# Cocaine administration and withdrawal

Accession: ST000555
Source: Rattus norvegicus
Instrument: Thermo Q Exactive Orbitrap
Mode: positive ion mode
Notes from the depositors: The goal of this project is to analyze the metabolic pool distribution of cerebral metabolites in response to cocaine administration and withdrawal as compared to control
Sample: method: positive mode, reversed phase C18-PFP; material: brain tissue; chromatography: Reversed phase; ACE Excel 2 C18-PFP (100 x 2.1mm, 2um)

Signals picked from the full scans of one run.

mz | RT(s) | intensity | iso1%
755.3 | 156 | 8.1e4 | -
413.4 | 156 | 7.6e4 | -
607.4 | 156 | 4.7e4 | 32
763.2 | 156 | 4.1e4 | 26
908.9 | 156 | 2.5e4 | -
538.8 | 156 | 2.2e4 | -
311.3 | 157 | 7.0e4 | -
610.7 | 157 | 6.8e4 | -
763.0 | 157 | 5.8e4 | 18
312.3 | 157 | 5.2e4 | -
911.2 | 157 | 4.9e4 | -
756.0 | 157 | 4.6e4 | 40
486.0 | 157 | 2.9e4 | -
551.3 | 157 | 2.7e4 | -
164.1 | 157 | 2.6e4 | -
486.4 | 157 | 2.8e4 | -
932.6 | 157 | 2.2e4 | -
194.2 | 157 | 4.2e4 | -
182.1 | 157 | 3.4e4 | -
333.2 | 157 | 3.2e4 | -
720.1 | 157 | 2.7e4 | -
725.7 | 157 | 2.7e4 | -
526.1 | 157 | 2.3e4 | -
295.2 | 158 | 9.6e4 | 24
327.2 | 158 | 4.8e4 | -
349.3 | 158 | 4.3e4 | -
161.1 | 158 | 2.4e4 | -
569.7 | 158 | 2.2e4 | -
580.1 | 158 | 5.3e4 | -
502.3 | 158 | 4.5e4 | -
627.1 | 158 | 4.0e4 | -
209.1 | 158 | 3.8e4 | -
595.2 | 158 | 3.0e4 | -
794.0 | 158 | 2.8e4 | -
725.0 | 158 | 2.7e4 | -
373.1 | 158 | 2.7e4 | -
195.2 | 159 | 7.1e4 | -
374.4 | 159 | 4.2e4 | -
224.1 | 159 | 3.9e4 | -
518.2 | 159 | 3.0e4 | -
529.4 | 159 | 2.6e4 | -
175.1 | 159 | 2.4e4 | -
595.9 | 159 | 7.0e4 | -
503.4 | 159 | 6.0e4 | -
209.9 | 159 | 3.1e4 | -
930.1 | 159 | 3.0e4 | -
705.6 | 159 | 2.5e4 | -
233.2 | 159 | 2.1e4 | -
650.9 | 159 | 5.1e4 | -
199.0 | 159 | 5.0e4 | -
502.5 | 159 | 4.6e4 | -
547.6 | 159 | 2.5e4 | -
550.5 | 159 | 2.3e4 | -
248.1 | 159 | 2.3e4 | -
488.6 | 160 | 9.2e4 | 15
267.9 | 160 | 8.2e4 | 23
251.1 | 160 | 7.9e4 | 24
670.9 | 160 | 6.5e4 | -
212.2 | 160 | 5.5e4 | -
627.5 | 160 | 4.1e4 | -
267.3 | 160 | 2.4e4 | -
565.9 | 160 | 2.3e4 | -
541.8 | 160 | 2.2e4 | -
474.4 | 160 | 2.2e4 | -
588.2 | 160 | 5.4e4 | -
711.7 | 160 | 3.1e4 | -
381.2 | 160 | 2.3e4 | -
451.9 | 161 | 7.7e4 | -
347.6 | 161 | 6.1e4 | -
559.1 | 161 | 3.9e4 | -
771.4 | 161 | 3.7e4 | -
768.3 | 161 | 2.8e4 | -
586.8 | 161 | 2.6e4 | -
357.9 | 161 | 2.3e4 | -
231.8 | 161 | 7.8e4 | -
230.4 | 161 | 3.6e4 | -
415.5 | 161 | 3.3e4 | -
657.2 | 161 | 3.2e4 | -
384.0 | 161 | 3.1e4 | -
611.4 | 161 | 3.1e4 | -
770.9 | 161 | 3.0e4 | -
721.5 | 161 | 2.4e4 | -
981.4 | 161 | 2.2e4 | -
464.0 | 161 | 2.2e4 | -
259.8 | 161 | 8.4e4 | -
349.9 | 161 | 7.6e4 | -
460.8 | 161 | 6.8e4 | 21
700.6 | 161 | 5.5e4 | -
367.1 | 161 | 4.1e4 | -
723.3 | 161 | 3.9e4 | 70
261.9 | 161 | 3.6e4 | -
156.2 | 161 | 3.2e4 | -
959.9 | 161 | 2.9e4 | -
232.9 | 161 | 2.8e4 | -
815.8 | 161 | 2.6e4 | -
771.9 | 161 | 2.6e4 | -
763.9 | 161 | 2.4e4 | -
353.8 | 161 | 2.3e4 | -
416.2 | 161 | 2.2e4 | -
901.5 | 161 | 2.2e4 | -
231.1 | 162 | 9.2e4 | -
367.9 | 162 | 7.6e4 | -
154.2 | 162 | 6.6e4 | -
700.0 | 162 | 4.6e4 | -
343.8 | 162 | 4.4e4 | -
722.1 | 162 | 4.2e4 | -
313.1 | 162 | 3.9e4 | -
369.8 | 162 | 3.8e4 | -
851.6 | 162 | 2.9e4 | -
883.0 | 162 | 2.5e4 | -
825.3 | 162 | 2.5e4 | -
444.8 | 162 | 2.4e4 | -
887.0 | 162 | 2.4e4 | -
368.9 | 162 | 4.1e4 | -
352.9 | 162 | 4.0e4 | -
234.0 | 162 | 3.6e4 | -
315.1 | 162 | 2.5e4 | -
589.6 | 162 | 2.5e4 | -
669.2 | 162 | 2.4e4 | -
469.8 | 162 | 2.3e4 | -
931.6 | 163 | 7.3e4 | 32
330.9 | 163 | 3.8e4 | -
958.7 | 163 | 2.3e4 | -
438.3 | 163 | 2.3e4 | -
260.1 | 163 | 4.3e4 | -
919.4 | 163 | 2.8e4 | 60
852.6 | 163 | 2.8e4 | 79
939.8 | 163 | 2.2e4 | -
745.9 | 163 | 2.2e4 | -
184.0 | 163 | 5.4e4 | -
735.9 | 163 | 4.6e4 | -
667.3 | 163 | 4.6e4 | -
706.1 | 163 | 3.1e4 | -
671.7 | 163 | 3.0e4 | -
573.5 | 163 | 2.9e4 | -
191.1 | 163 | 2.7e4 | -
724.9 | 163 | 2.6e4 | -
709.9 | 163 | 2.6e4 | -
874.2 | 163 | 2.6e4 | -
613.3 | 163 | 2.4e4 | -
907.8 | 163 | 2.3e4 | -
712.0 | 163 | 2.2e4 | -
490.8 | 163 | 2.2e4 | -
716.3 | 164 | 6.1e4 | -
437.9 | 164 | 5.0e4 | -
457.3 | 164 | 4.7e4 | 35
659.8 | 164 | 4.4e4 | -
731.7 | 164 | 2.6e4 | -
562.1 | 164 | 2.5e4 | -
527.7 | 164 | 2.5e4 | -
669.9 | 164 | 8.7e4 | 24
502.8 | 164 | 7.5e4 | 26
717.2 | 164 | 4.7e4 | 45
339.2 | 164 | 3.7e4 | -
543.2 | 164 | 3.0e4 | -
661.9 | 164 | 2.7e4 | -
989.6 | 164 | 2.7e4 | 89
527.3 | 164 | 2.5e4 | -
349.1 | 164 | 2.5e4 | -
497.4 | 165 | 3.7e4 | -
535.1 | 165 | 3.3e4 | -
814.9 | 165 | 2.9e4 | -
698.3 | 165 | 2.9e4 | -
486.0 | 165 | 2.7e4 | -
427.1 | 165 | 2.5e4 | -
765.9 | 165 | 2.4e4 | -
101.2 | 165 | 2.4e4 | -
618.4 | 165 | 9.7e4 | -
396.7 | 165 | 5.2e4 | 34
334.2 | 165 | 5.1e4 | -
672.9 | 165 | 5.0e4 | 32
332.1 | 165 | 4.1e4 | -
654.9 | 165 | 4.0e4 | -
556.0 | 165 | 3.5e4 | -
840.7 | 165 | 3.1e4 | 61
561.2 | 165 | 2.8e4 | -
459.4 | 165 | 2.3e4 | 44
335.2 | 165 | 2.2e4 | -
756.4 | 165 | 2.1e4 | -
238.2 | 165 | 9.5e4 | 24
95.3 | 165 | 8.3e4 | -
473.2 | 165 | 3.8e4 | 49
240.2 | 165 | 3.5e4 | -
578.1 | 165 | 2.9e4 | -
543.8 | 165 | 2.6e4 | -
736.4 | 165 | 2.5e4 | -
783.8 | 165 | 2.4e4 | -
593.0 | 165 | 2.4e4 | -
324.3 | 165 | 2.3e4 | -
831.6 | 165 | 2.2e4 | -
773.1 | 165 | 2.2e4 | -
323.2 | 166 | 5.8e4 | -
963.7 | 166 | 2.8e4 | -
549.1 | 166 | 2.2e4 | -
498.3 | 166 | 2.2e4 | -
531.4 | 166 | 3.8e4 | -
554.5 | 166 | 2.4e4 | -
802.9 | 166 | 2.4e4 | -
502.2 | 166 | 2.2e4 | -
533.9 | 166 | 2.1e4 | -
